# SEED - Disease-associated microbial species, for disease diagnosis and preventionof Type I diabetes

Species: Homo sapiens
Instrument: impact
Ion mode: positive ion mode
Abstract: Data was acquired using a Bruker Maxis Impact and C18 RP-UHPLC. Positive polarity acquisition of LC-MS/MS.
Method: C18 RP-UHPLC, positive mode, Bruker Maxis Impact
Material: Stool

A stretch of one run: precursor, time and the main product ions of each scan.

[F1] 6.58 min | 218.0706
56.966|4.23;77.039|7.52;95.050|16.66;105.034|53.22;106.035|5.99;117.000|6.19;159.102|5.11;160.992|14.60;179.003|30.22;185.050|5.11;189.046|7.23;197.013|55.66;199.065|8.50;203.061|13.95;207.051|4.67;213.082|7.28;215.023|100.00

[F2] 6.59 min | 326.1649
81.070|4.02;95.050|4.92;95.086|4.47;105.033|100.00;133.100|4.18;160.991|10.13;163.076|29.66;167.087|8.25;179.002|13.57;195.080|5.54;197.013|42.09;215.023|54.49;223.073|5.62;227.094|4.76;233.034|7.14;243.062|4.64;245.101|4.35;259.124|6.52;273.143|6.77;295.089|4.02;309.172|6.56

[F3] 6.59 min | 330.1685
95.049|4.50;105.033|51.81;106.037|4.69;149.060|100.00;163.075|6.09;179.001|8.12;197.014|17.11;215.023|25.81

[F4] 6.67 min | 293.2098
77.038|6.23;93.068|5.99;95.048|9.11;95.087|7.21;105.033|66.50;117.003|5.20;131.000|4.26;133.103|4.26;137.014|4.85;145.018|6.74;149.059|25.46;151.113|13.60;160.990|16.43;163.028|33.62;179.003|31.45;181.039|15.42;197.013|66.94;198.014|5.83;215.023|100.00;216.030|5.08;227.057|4.02;227.098|7.09;233.035|8.08;245.108|10.68;267.053|8.12;285.068|7.14;287.153|11.00

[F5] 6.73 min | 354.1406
105.034|100.00;106.038|7.86;163.076|33.40;199.045|13.12;215.023|4.37;303.075|6.20;337.207|5.53;343.102|5.41

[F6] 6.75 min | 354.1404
95.049|4.68;105.033|100.00;106.038|6.34;163.076|28.56;164.082|4.14;199.045|7.64

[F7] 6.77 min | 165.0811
77.039|22.90;95.049|31.05;105.035|100.00;106.038|8.36

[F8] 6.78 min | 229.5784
77.039|8.18;95.049|14.61;105.034|72.41;117.002|4.71;160.992|18.73;179.002|34.67;197.013|63.92;215.024|100.00;216.027|5.33

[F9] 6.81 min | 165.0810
77.039|24.04;95.049|32.62;105.035|100.00;106.038|8.01

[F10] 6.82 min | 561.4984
81.071|4.87;95.087|7.42;109.102|6.20;121.103|4.44;123.119|4.24;135.119|4.15;137.135|3.60;151.150|3.09;165.167|3.11;209.157|3.77;279.238|3.50;293.252|6.84;307.268|9.72;321.284|7.06;391.365|3.86;405.380|8.03;419.396|8.95;431.360|3.17;431.396|3.47;433.412|4.31;435.356|3.46;445.378|3.14;449.371|6.90;463.387|6.16;543.487|12.36;544.491|5.29;559.394|12.40;561.499|100.00

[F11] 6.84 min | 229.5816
56.967|4.16;77.041|10.42;81.072|4.20;95.050|9.33;95.088|4.36;105.036|84.91;110.977|5.17;131.003|4.12;146.998|5.17;155.041|4.77;160.994|10.50;171.036|4.49;175.033|5.01;179.005|40.48;185.050|8.89;189.048|10.75;193.025|4.04;193.040|6.14;195.070|5.09;197.016|78.91;199.027|4.73;199.066|6.22;203.062|9.94;213.083|8.65;215.026|100.00;216.030|5.54;217.078|18.30;227.099|13.17

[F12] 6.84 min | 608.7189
89.061|10.22;121.066|5.57;133.088|18.63;144.079|10.26;166.093|6.39;177.115|12.17;188.106|5.01;247.211|12.28;267.161|7.71;291.237|6.85;327.192|5.36;337.210|5.53;363.185|4.38;365.144|4.79;407.212|9.92;451.239|12.18;495.266|8.84;605.435|100.00;606.439|53.22

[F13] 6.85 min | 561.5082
81.073|4.82;89.063|6.51;95.089|9.12;109.104|7.35;121.068|4.28;121.105|4.23;123.121|4.23;133.090|9.80;135.121|4.53;144.082|3.84;177.119|5.44;247.215|5.24;293.257|7.95;307.274|11.41;321.290|7.28;405.387|6.68;407.218|6.34;419.404|9.69;431.370|3.91;433.419|5.16;449.378|7.57;451.246|5.85;463.394|6.51;495.277|3.84;543.497|12.61;544.500|5.08;559.401|10.97;561.508|100.00

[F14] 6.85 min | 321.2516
81.073|56.01;95.089|18.66;105.074|19.36;107.089|20.28;109.105|34.79;110.981|29.96;119.088|21.89;123.083|17.29;123.121|26.03;128.990|41.70;130.000|25.81;133.105|23.96;135.119|21.20;146.999|20.97;159.121|17.52;161.136|26.03;173.139|19.13;208.069|38.94;225.122|18.43;257.107|24.19;273.148|100.00;274.148|17.74;319.165|18.66;319.203|74.90

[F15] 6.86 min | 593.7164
89.062|31.42;121.068|17.21;133.090|63.62;144.081|28.44;147.085|10.25;166.096|22.20;177.119|37.96;180.108|34.96;188.109|11.16;221.147|10.81;247.214|33.01;291.242|21.28;293.219|23.19;301.165|100.00;302.169|22.13;303.180|12.48;321.254|13.02;363.192|12.32;407.218|28.27;451.247|32.91;495.274|27.51;590.416|14.76;591.429|44.68

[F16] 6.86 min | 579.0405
89.063|59.85;121.069|30.79;133.090|100.00;144.082|36.89;147.084|17.47;165.096|15.42;166.095|26.10;177.118|60.52;188.111|16.58;221.147|18.26;247.214|48.58;291.242|25.50;363.192|18.20;407.218|45.27;451.247|53.36;452.249|16.51;495.275|32.04;539.302|17.41;576.350|16.74;576.402|15.31;577.358|20.40;577.395|26.71

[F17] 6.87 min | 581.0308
89.063|11.65;121.068|6.10;133.090|18.40;144.082|7.05;166.096|6.38;177.118|9.97;209.086|3.24;221.146|3.42;247.215|9.02;291.243|6.02;363.190|3.29;407.218|10.89;451.246|9.59;495.273|8.63;539.300|3.15;578.388|11.19;578.690|45.90;578.888|6.87;579.023|43.51;579.352|31.45;581.030|100.00

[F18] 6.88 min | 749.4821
89.063|3.45;121.069|1.56;133.091|7.20;144.083|3.58;147.086|1.46;165.097|1.01;166.097|3.03;177.119|3.91;188.111|2.04;210.126|1.62;221.146|1.19;232.140|1.07;247.216|5.31;248.219|1.03;291.244|4.17;292.247|0.91;341.298|1.25;359.310|6.64;363.192|1.20;407.220|2.79;451.249|3.26;452.253|0.90;495.277|2.06;539.304|1.05;746.472|5.07;746.983|4.76;747.488|3.16;749.481|100.00

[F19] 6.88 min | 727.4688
85.105|0.91;89.063|3.32;121.069|1.34;133.091|8.01;144.083|3.79;147.086|1.16;165.097|1.28;166.097|2.94;175.104|0.63;177.119|4.19;188.111|1.74;210.126|1.14;221.147|1.48;232.141|0.78;247.216|5.01;248.219|1.16;291.244|3.51;292.247|0.89;363.193|1.29;407.222|2.79;451.249|3.29;452.252|0.77;495.276|2.35;539.308|0.76;724.458|5.02;724.965|4.51;725.473|3.38;727.467|100.00

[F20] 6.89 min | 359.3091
81.073|19.06;93.073|30.22;95.089|50.83;105.037|44.07;107.089|53.37;109.105|36.30;121.105|55.91;123.122|16.82;133.105|22.55;135.122|100.00;147.123|18.93;149.138|77.88;151.119|15.23;161.139|21.45;163.082|44.38;163.119|13.00;163.154|39.77;175.155|17.96;177.132|14.50;177.171|19.65;181.129|20.35;187.155|13.68;195.146|26.37;203.187|17.50;249.194|18.52;263.211|17.38;337.221|14.75;359.310|42.36

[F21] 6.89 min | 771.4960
85.104|0.85;89.063|4.12;121.069|1.45;133.091|8.25;144.083|4.41;147.086|1.08;165.098|1.16;166.097|3.62;177.119|4.76;188.111|1.97;210.126|1.10;221.147|1.44;232.142|1.03;247.216|4.91;248.220|0.92;291.243|4.16;292.248|0.91;363.193|0.98;407.221|2.68;451.250|3.01;452.252|0.81;495.278|2.14;496.280|0.73;539.307|0.75;768.486|4.63;769.000|4.92;769.509|4.43;771.495|100.00

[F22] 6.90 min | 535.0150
89.063|72.79;121.070|50.98;133.091|100.00;144.082|26.53;147.086|20.88;165.098|27.47;166.098|21.19;177.119|53.49;247.215|60.37;251.091|22.47;277.108|23.43;291.245|25.66;337.219|89.12;355.230|26.68;407.219|63.05;451.249|66.75;495.277|52.25;532.381|39.71;533.368|55.31

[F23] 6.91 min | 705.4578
89.063|3.40;121.070|1.55;133.092|5.98;144.083|3.11;147.087|0.99;165.099|1.06;166.098|2.58;177.120|3.48;188.111|1.55;210.127|1.00;221.148|1.08;247.217|4.35;248.220|0.73;291.245|3.03;337.220|1.63;359.311|0.69;363.194|1.00;407.222|2.69;451.250|2.80;495.280|1.71;496.282|0.64;539.309|0.71;663.425|0.64;702.447|5.51;702.952|4.32;703.455|2.43;703.957|0.81;705.457|100.00

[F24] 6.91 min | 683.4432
85.105|0.85;89.063|3.09;121.070|1.56;133.092|6.07;144.084|3.04;147.087|1.09;165.098|0.71;166.098|2.57;177.120|3.44;188.112|1.36;210.128|1.02;221.149|0.95;232.142|0.65;247.217|4.30;248.221|0.99;291.245|2.85;292.250|0.64;363.194|1.05;407.223|2.64;451.252|3.00;452.255|0.73;495.280|1.99;539.309|0.75;680.433|6.41;680.937|4.74;681.439|2.98;681.942|0.86;683.443|100.00

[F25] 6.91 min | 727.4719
85.105|0.91;89.063|3.58;121.070|1.17;133.091|6.55;144.083|3.72;147.087|1.07;165.098|1.14;166.098|3.12;177.120|3.88;188.112|1.56;210.128|1.19;221.149|1.33;232.142|0.86;247.217|4.69;248.220|0.90;291.245|3.50;292.249|0.90;363.197|1.06;407.223|2.46;451.251|2.92;452.255|0.73;495.281|2.23;539.309|0.69;724.462|4.89;724.967|4.51;725.474|3.45;725.972|1.09;727.471|100.00

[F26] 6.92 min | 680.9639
85.105|11.51;87.049|9.98;89.063|46.63;121.070|25.00;124.086|10.68;131.076|9.58;133.092|100.00;144.084|42.29;147.087|19.87;165.098|19.01;166.098|29.76;177.120|55.86;188.112|19.20;210.127|11.97;221.148|18.01;247.217|85.01;248.221|14.31;291.246|54.05;292.249|13.53;337.120|11.80;363.195|14.00;365.153|25.15;407.222|34.13;451.250|39.04;495.280|23.75;539.307|9.95;677.478|45.14;678.479|27.69

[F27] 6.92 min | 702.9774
85.104|9.68;87.048|9.51;89.064|47.09;121.070|24.77;124.086|9.45;133.092|100.00;144.084|32.62;147.087|17.65;149.103|8.55;155.105|9.53;165.098|15.31;166.098|32.35;175.104|11.19;177.120|53.52;188.112|18.69;210.127|10.36;221.149|17.96;232.141|10.50;247.218|71.19;248.221|13.45;291.245|54.00;292.250|10.62;337.221|9.67;363.195|11.13;407.223|29.59;451.251|32.18;495.280|22.51;539.307|10.28

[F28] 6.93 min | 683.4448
85.105|0.96;89.064|3.88;121.070|1.88;133.092|6.30;144.084|2.71;147.087|1.22;149.103|0.78;165.099|0.96;166.098|2.38;177.121|3.46;188.112|1.57;210.128|1.00;221.149|1.09;247.218|4.73;248.221|0.91;291.246|2.81;292.248|0.85;363.194|1.08;407.224|2.74;451.253|2.57;452.254|0.80;495.281|1.75;539.310|0.78;680.435|5.80;680.938|4.53;681.442|2.54;681.944|0.90;683.444|100.00

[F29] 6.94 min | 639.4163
85.105|0.85;89.064|3.37;121.070|1.86;133.092|5.77;144.084|2.57;147.087|0.86;149.103|0.65;165.099|1.05;166.098|2.02;177.121|3.18;188.112|0.95;210.127|0.64;221.150|0.91;247.217|4.09;248.220|0.85;291.246|2.55;337.222|1.64;338.224|1.14;363.197|0.86;407.225|2.08;451.252|2.55;452.257|0.74;495.279|1.68;636.406|7.97;636.909|6.12;637.405|3.86;637.911|0.81;639.415|100.00

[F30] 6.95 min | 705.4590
85.105|0.68;89.063|2.92;121.070|1.09;133.092|5.58;144.084|3.40;147.087|1.17;149.103|0.64;165.099|0.90;166.098|2.70;177.121|3.44;188.113|1.64;210.127|0.93;221.149|1.06;247.217|4.58;248.221|0.79;291.246|3.27;337.221|0.81;363.196|1.03;407.225|2.44;451.252|2.74;452.256|0.85;495.281|2.01;496.287|0.66;539.308|0.69;702.450|5.19;702.953|4.43;703.457|2.44;705.459|100.00
